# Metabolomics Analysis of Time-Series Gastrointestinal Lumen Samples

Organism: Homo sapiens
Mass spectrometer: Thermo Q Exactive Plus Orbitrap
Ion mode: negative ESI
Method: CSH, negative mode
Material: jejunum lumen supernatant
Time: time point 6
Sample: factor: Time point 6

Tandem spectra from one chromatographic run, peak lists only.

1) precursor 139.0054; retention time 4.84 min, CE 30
# Peak m/z;Abundance
96.9585;100
139.0056;25
109.8052;4
109.9502;4

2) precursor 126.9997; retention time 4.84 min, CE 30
# Peak m/z;Abundance
85.4834;100
72.4520;84

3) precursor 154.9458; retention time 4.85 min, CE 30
# Peak m/z;Abundance
154.9458;100
72.9912;2
78.8324;1
80.1628;1
92.4349;1

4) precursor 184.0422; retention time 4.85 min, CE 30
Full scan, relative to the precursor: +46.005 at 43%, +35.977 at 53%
# Peak m/z;Abundance
184.0421;100
166.0315;9
76.9683;6
94.9789;2
182.0265;2
75.9833;2

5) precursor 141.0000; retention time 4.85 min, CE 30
# Peak m/z;Abundance
114.1059;100

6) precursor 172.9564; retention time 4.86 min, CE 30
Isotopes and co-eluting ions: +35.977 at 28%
# Peak m/z;Abundance
154.9458;100
172.9564;20
76.9684;2

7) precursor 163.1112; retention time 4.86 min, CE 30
# Peak m/z;Abundance
163.1113;100
94.9788;3
91.5887;3
99.6127;2
95.5639;2
127.2207;2
141.9909;2
79.1634;2
102.3202;2

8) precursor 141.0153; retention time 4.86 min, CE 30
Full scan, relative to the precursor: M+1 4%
# Peak m/z;Abundance
121.6527;100
70.5500;93
123.4794;88
93.8618;84
89.0202;79

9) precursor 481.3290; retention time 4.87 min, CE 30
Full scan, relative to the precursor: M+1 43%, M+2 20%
# Peak m/z;Abundance
391.2324;100
194.9395;75
217.0013;71
107.1406;71
422.8250;66

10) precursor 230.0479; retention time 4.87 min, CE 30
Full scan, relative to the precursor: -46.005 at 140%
# Peak m/z;Abundance
122.3784;100
78.7115;81
116.7095;80

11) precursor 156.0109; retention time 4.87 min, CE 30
# Peak m/z;Abundance
156.0109;100
92.0490;42
78.9720;4
79.9796;1

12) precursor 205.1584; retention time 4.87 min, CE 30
# Peak m/z;Abundance
205.1584;100
203.1487;2

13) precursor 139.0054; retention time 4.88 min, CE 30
# Peak m/z;Abundance
96.9585;100
139.0051;32
123.8947;4
70.2551;3

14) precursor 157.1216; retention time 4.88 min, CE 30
# Peak m/z;Abundance
157.1218;100
113.9245;65
98.9374;14
93.0525;6
75.0071;5
96.9746;3

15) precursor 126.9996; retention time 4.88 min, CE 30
# Peak m/z;Abundance
103.1634;100
119.9815;95
85.6725;92
86.5832;86
75.9296;85
71.6898;80
72.5326;76

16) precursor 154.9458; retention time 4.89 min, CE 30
# Peak m/z;Abundance
154.9458;100
72.9915;5

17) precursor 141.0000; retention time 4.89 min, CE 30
# Peak m/z;Abundance
133.9720;100
132.7550;86

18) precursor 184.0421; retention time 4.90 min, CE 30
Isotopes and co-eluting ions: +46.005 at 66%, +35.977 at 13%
# Peak m/z;Abundance
184.0421;100
166.0318;9
76.9684;6
182.0268;2
94.9788;2

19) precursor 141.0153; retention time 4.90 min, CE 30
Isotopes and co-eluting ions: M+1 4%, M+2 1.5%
# Peak m/z;Abundance
87.2132;100
74.2505;90
84.4270;83
94.5293;82

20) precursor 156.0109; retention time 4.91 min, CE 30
# Peak m/z;Abundance
156.0109;100
92.0490;42
79.9796;3
78.9717;2

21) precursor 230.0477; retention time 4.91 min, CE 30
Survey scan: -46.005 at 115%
# Peak m/z;Abundance
203.1463;100
103.1839;99
78.9886;83
106.3834;81
162.0820;80

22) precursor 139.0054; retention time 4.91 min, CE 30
# Peak m/z;Abundance
96.9585;100
139.0055;28
135.9331;3
76.2336;3
88.6884;3

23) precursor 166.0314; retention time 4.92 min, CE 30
# Peak m/z;Abundance
122.3880;100
144.4855;90
87.4903;90
72.9079;87
166.0341;86
132.2975;85

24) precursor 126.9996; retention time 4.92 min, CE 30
# Peak m/z;Abundance
126.9035;100

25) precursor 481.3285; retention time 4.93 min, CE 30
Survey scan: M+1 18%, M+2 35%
# Peak m/z;Abundance
391.2369;100
367.8985;94
87.9992;86
248.0961;82

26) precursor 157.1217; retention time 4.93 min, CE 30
# Peak m/z;Abundance
157.1217;100
113.9246;67
98.9377;17
93.0523;11
75.0073;5
96.9746;3
111.0802;3

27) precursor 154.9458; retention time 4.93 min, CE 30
# Peak m/z;Abundance
154.9458;100
72.9915;2

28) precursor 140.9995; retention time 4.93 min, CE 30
# Peak m/z;Abundance
135.1672;100
118.4152;95
113.2899;95
82.0888;86
81.8333;84

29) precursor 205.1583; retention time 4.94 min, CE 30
# Peak m/z;Abundance
205.1585;100
203.1451;2
198.1635;2

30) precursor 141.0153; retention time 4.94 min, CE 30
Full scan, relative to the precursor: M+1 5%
# Peak m/z;Abundance
101.2898;100
137.2594;100
141.0183;89
132.7863;89
